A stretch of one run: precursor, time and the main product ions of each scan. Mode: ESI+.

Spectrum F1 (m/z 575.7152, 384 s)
570.896:87 570.711:97 570.046:66 559.107:59 507.140:84 498.261:84 462.286:66 460.151:59 443.269:56 399.755:79 389.186:57 386.434:84 371.167:74 369.297:94 271.118:83 225.924:59 218.927:83 213.009:63 199.127:69 165.087:60 137.057:100 125.100:66

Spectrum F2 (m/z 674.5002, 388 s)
674.507:100 671.336:42 669.953:40 639.426:35 580.320:44 576.295:37 575.417:38 569.448:40 547.133:36 522.852:35 518.275:36 495.363:39 371.169:48 349.179:36 317.041:50 283.080:36 249.932:42 210.120:57 133.088:47 131.050:47 117.085:51 99.113:53

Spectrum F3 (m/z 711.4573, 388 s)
697.365:28 665.771:27 628.465:27 619.437:30 614.583:34 614.479:100 596.823:29 588.408:28 515.252:34 507.086:37 481.341:34 443.888:29 437.200:27 427.774:30 411.127:32 389.174:38 360.264:29 308.697:39 247.207:32 181.204:27 151.120:32 133.085:36

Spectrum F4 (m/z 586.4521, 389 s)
586.450:100 581.916:11 571.423:14 570.426:21 569.428:23 553.335:11 541.336:12 538.398:17 527.216:13 501.136:14 470.115:12 432.788:11 381.222:11 331.224:17 301.147:17 232.124:17 199.091:22 195.064:11 191.072:14 155.179:13 106.085:14 99.042:11

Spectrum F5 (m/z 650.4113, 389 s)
648.420:24 609.090:21 582.156:25 570.459:100 543.062:23 459.354:21 447.960:32 403.182:34 373.000:22 372.175:27 371.228:24 371.167:36 309.284:21 239.152:24 236.962:22 227.268:29 221.136:20 197.115:27 173.126:27 163.077:27 140.064:22 89.067:38

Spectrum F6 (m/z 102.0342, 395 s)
97.067:48 97.029:83 90.990:12 88.024:59 79.018:100

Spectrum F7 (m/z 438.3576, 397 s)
438.361:100 420.336:18 419.232:30 415.176:19 383.933:20 381.296:42 380.908:29 380.295:26 376.999:31 373.211:19 353.211:18 344.760:27 335.154:22 317.388:22 291.165:31 277.251:43 274.876:26 249.125:32 240.152:42 223.056:34 208.894:32 167.103:24

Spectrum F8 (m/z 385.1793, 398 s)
385.177:100 333.024:25 329.244:11 315.326:8 225.915:19 182.064:6 181.948:10 132.984:16

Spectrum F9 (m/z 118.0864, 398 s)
118.088:100 101.000:17

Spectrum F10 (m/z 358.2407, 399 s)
341.317:100 341.213:66 337.198:77 312.010:75 288.923:54 287.142:66 220.932:62 163.077:59 130.080:63 91.052:62

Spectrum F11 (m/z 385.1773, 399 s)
385.179:100 383.356:11 383.329:14 381.280:5 361.223:8 360.222:9 359.234:12 303.272:12 271.957:16 267.146:15 241.111:3 218.107:8 157.047:6

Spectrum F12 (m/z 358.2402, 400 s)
356.343:38 342.241:41 341.215:100 331.032:34 322.283:54 322.216:34 320.911:49 319.225:36 318.171:23 313.187:37 305.086:48 295.342:34 274.866:40 195.055:31 189.162:37 182.928:24 181.118:21 171.007:56 163.075:57 115.078:52 107.058:40 106.073:39

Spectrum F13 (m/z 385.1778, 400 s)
385.179:100 383.321:9 368.132:10

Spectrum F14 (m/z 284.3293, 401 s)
284.331:100 267.265:12 249.807:8 246.921:14 236.057:4 227.208:19 223.249:22 189.159:14 168.150:4 135.123:19 121.099:14 93.065:2 90.975:12

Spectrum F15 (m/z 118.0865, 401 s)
118.086:100 82.948:25

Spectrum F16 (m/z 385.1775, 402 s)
385.177:100 383.277:28 355.181:13 351.280:13 248.737:10 222.083:16 216.048:17 177.959:16

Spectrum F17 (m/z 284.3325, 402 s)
284.330:100 266.818:11 265.268:15 249.279:7 248.235:5 245.920:13 216.932:17 207.214:19 191.174:15 141.087:16 125.095:12 112.116:11 97.059:15 95.084:17

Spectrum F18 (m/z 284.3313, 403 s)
284.332:100 267.198:19 265.255:23 261.105:15 252.033:22 247.242:22 243.172:15 223.204:13 199.178:11 195.175:23 168.143:20 167.139:24 163.072:18 153.127:8 151.150:17 135.120:21 129.089:19 122.101:15 111.984:7 97.069:32 86.060:18

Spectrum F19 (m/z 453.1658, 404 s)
451.250:41 451.202:100 435.203:24 434.193:21 433.374:28 433.200:65 415.147:21 412.131:32 407.270:23 405.219:26 386.191:24 385.176:43 333.184:20 318.203:24 310.183:23 305.027:24 273.224:37 259.200:28 177.114:26 135.003:29 133.083:31 85.102:36

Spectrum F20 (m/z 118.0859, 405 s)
118.086:100 100.045:16

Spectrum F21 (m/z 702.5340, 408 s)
702.533:100 660.177:34 600.330:30 526.167:34 481.895:35 431.268:28 371.186:40 355.214:34 337.104:29 321.235:35 315.288:34 269.142:31 251.169:35 238.952:28 221.136:38 217.046:33 177.103:30 153.125:35 113.133:27 89.064:30 87.046:30 81.001:44

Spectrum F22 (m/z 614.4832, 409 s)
614.492:100 597.460:78 593.342:27 572.959:36 572.322:28 553.443:25 531.395:27 349.286:26 325.141:26 315.277:24 301.047:24 227.139:35 206.894:25 175.120:47 173.163:33 158.958:27 149.006:24 135.051:37 134.087:29 117.066:28 89.060:30 80.057:29

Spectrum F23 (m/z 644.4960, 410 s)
644.500:100 642.476:17 642.109:18 627.467:44 581.068:18 523.134:18 503.962:18 500.665:22 445.385:18 428.362:20 385.184:24 305.235:23 290.700:17 284.185:27 265.161:27 249.160:21 247.075:22 239.149:17 215.094:26 177.115:22 144.962:23 133.085:24

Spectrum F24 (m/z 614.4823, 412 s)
614.475:100 601.778:15 556.238:15 546.343:17 498.363:15 487.220:14 457.150:18 440.302:17 425.298:15 424.786:15 407.290:17 387.215:15 337.101:17 313.265:15 298.191:15 294.185:15 267.101:14 178.121:19 169.038:15 133.085:26 95.089:15 89.059:15

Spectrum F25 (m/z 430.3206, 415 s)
430.323:92 428.379:63 426.344:26 424.733:40 412.317:48 410.861:42 393.232:63 390.925:12 385.200:100 371.171:34 346.994:72 329.822:55 317.087:13 301.972:72 254.260:11 229.070:46 226.952:54 212.104:73 166.082:69 158.968:41

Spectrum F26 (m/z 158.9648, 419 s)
90.976:100

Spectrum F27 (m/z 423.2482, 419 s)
423.246:65 421.261:30 391.326:31 367.217:33 367.186:71 366.775:34 349.189:41 337.096:37 329.186:44 322.715:41 311.121:43 295.143:32 293.118:41 288.917:34 242.846:31 237.055:100 207.097:33 198.998:36 180.991:95 162.981:73 158.966:40 140.066:31

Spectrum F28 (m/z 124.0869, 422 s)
124.089:100 124.021:56

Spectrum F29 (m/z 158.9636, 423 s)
143.082:72 141.959:52 141.092:100 133.977:49 90.976:85 88.982:94

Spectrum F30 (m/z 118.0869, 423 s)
118.086:100 100.021:44

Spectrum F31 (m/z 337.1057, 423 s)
319.286:72 318.906:39 278.892:70 267.094:75 164.962:89 151.098:22 89.061:100

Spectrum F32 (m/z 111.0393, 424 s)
108.018:100 107.012:100 105.011:81 100.031:86 99.016:90 98.927:22 97.028:90 96.012:86 94.018:18

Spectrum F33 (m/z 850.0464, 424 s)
850.054:66 824.436:43 808.011:100 752.431:30 747.607:34 727.154:37 708.915:35 696.998:30 689.910:32 562.883:38 543.994:32 509.129:32 486.339:30 466.909:32 380.264:34 356.906:33 343.212:36 319.943:37 274.886:41 255.069:32 253.104:29 133.083:37

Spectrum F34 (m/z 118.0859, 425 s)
118.087:100 112.966:17

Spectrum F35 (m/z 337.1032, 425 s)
337.104:100 335.128:38 331.951:21 295.988:47 265.084:40 203.051:33 163.110:50 139.110:53 117.999:35 99.121:37

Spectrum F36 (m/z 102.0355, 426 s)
97.026:93 88.022:87 79.016:100

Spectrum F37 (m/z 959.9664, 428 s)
959.959:100 921.489:35 913.186:39 911.445:37 790.964:46 752.453:41 715.951:35 552.737:46 522.134:39 506.799:41 505.905:53 490.935:40 439.147:39 438.206:46 400.296:38 341.248:34 320.181:64 295.021:46 289.035:48 248.915:43 222.901:35 167.067:53

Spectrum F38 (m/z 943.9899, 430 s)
943.981:100 889.018:27 876.038:31 862.890:25 821.118:27 701.408:30 646.822:25 570.786:27 560.277:35 559.341:24 511.181:30 486.457:30 464.246:30 427.864:42 421.208:29 365.269:36 249.147:36 228.201:30 184.076:27 176.041:48 140.066:30 90.979:41

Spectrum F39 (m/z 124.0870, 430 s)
124.090:100 100.089:29 100.043:35 97.032:24 88.020:8

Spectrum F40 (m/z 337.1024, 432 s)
337.100:100 321.321:36 319.285:33 311.031:29 304.839:22 295.878:21 278.921:17 278.892:28 193.124:34

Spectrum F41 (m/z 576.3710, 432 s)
574.426:53 561.440:58 552.900:49 535.073:48 534.269:45 530.356:58 497.422:49 496.422:100 480.406:42 479.380:95 402.821:40 397.334:39 319.979:42 298.163:50 297.090:58 288.920:39 275.041:37 262.259:41 220.932:38 215.138:49 206.171:47 177.114:48

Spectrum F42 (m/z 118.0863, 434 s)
118.087:100 100.387:15

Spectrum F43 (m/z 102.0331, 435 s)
97.030:57 88.023:100 79.025:64

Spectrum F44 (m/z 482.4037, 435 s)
482.403:48 467.378:9 466.383:33 465.378:100 436.809:9 435.364:10 324.081:9 316.294:7 315.295:9 283.173:16 271.260:10 227.232:8 184.216:8 183.205:7 177.110:9 165.094:8 145.108:7 134.092:7 133.085:18 117.094:8 113.129:9 89.062:12

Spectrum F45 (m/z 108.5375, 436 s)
100.057:71 99.012:75 98.013:84 96.012:100 90.948:95

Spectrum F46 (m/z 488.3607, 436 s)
488.361:100 472.700:48 468.388:38 468.358:46 453.323:45 447.325:38 430.908:33 429.136:44 428.222:36 409.733:34 393.823:42 389.860:34 389.283:28 373.026:45 352.902:28 294.140:35 238.909:41 232.136:30 225.124:32 217.078:36 175.032:37 85.105:34

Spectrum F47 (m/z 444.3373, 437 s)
444.333:100 428.321:29 421.812:29 387.125:30 384.778:23 376.814:14 368.357:16 338.101:18 333.104:31 324.206:21 273.174:33 232.928:34 229.151:27 226.959:27 190.024:42 187.109:38 174.195:32 102.130:31

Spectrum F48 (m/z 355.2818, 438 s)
355.279:100 353.317:9 332.223:11 325.884:11 307.852:8 296.963:8 288.932:8 267.273:8 246.035:11 245.222:11 227.124:8 216.926:8 207.171:9 195.050:9 191.064:14 179.178:7 162.043:9 148.938:8 147.112:9 135.109:14 117.074:8 90.977:9

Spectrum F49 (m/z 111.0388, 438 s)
109.039:84 106.013:82 99.012:85 96.009:100 92.984:45 87.005:80

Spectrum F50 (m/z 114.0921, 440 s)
114.091:100 98.065:22

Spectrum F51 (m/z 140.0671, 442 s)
140.067:100 96.077:49

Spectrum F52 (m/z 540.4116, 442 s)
540.407:100 507.507:45 507.363:17 504.319:17 496.372:31 495.961:24 495.385:36 455.227:18 415.950:24 415.253:22 365.813:24 338.917:34 335.288:26 330.212:29 302.701:37 241.949:28 206.862:39 205.108:18 175.133:32 163.111:21 133.085:31 128.949:31

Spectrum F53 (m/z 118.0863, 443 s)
118.088:100 115.961:19 86.261:3

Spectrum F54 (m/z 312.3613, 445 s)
312.361:100 310.348:6 297.933:5 293.214:12 293.173:11 288.994:6 287.867:5 269.909:8 251.954:13 226.950:13 197.227:12 177.056:14 173.037:13 140.071:12 125.040:16

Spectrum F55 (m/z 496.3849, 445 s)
496.387:100 494.580:30 479.397:36 451.372:32 426.677:28 362.929:34 362.830:43 334.848:23 328.711:33 314.297:30 302.280:36 295.837:45 283.187:34 270.323:41 234.109:26 232.897:34 205.113:34 204.962:27 133.083:24 127.145:31 113.138:34 89.062:35

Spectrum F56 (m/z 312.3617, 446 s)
312.362:100 270.906:11 270.101:11 268.259:8 261.047:9 255.136:11 246.141:4 234.828:10 220.867:14 219.033:18 174.936:10 155.132:19 135.116:13 122.853:17

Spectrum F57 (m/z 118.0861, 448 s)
118.088:100 101.012:20 92.651:24 75.349:3

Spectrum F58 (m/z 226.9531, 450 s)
158.972:26 143.963:39 132.966:29 130.979:26 116.984:36 108.990:17 90.978:100

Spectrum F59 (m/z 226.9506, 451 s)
184.986:70 165.925:56 161.980:100 158.971:72 90.982:65

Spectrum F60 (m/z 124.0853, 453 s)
124.087:100 117.995:31 109.037:42 100.031:49 83.019:33

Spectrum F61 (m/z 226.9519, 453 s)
210.261:87 201.017:30 184.986:43 158.962:100 142.973:48 90.975:58

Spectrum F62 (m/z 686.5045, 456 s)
686.502:100 669.442:75 661.067:64 650.093:43 640.075:46 608.453:39 570.498:54 498.115:40 496.209:51 425.192:41 369.308:62 342.270:51 311.249:45 295.161:43 294.830:65 283.171:49 245.154:41 217.926:40 177.104:53 134.090:43 118.094:58 117.094:52

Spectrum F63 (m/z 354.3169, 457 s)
354.318:96 349.312:61 339.330:96 339.292:81 337.104:52 334.685:42 334.096:88 332.137:33 331.305:96 326.688:30 313.294:98 291.161:84 265.253:52 247.237:63 238.946:76 220.932:48 196.853:58 193.200:70 121.103:100 121.066:51 90.982:91 82.948:97

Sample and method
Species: Homo sapiens
Instrument: maXis
This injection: treatment: personal products before study; material: skin swab, Armpit; time: week 0.5; clinical group: healthy; method: C18 positive ESI, maXis Q-TOF
Dataset: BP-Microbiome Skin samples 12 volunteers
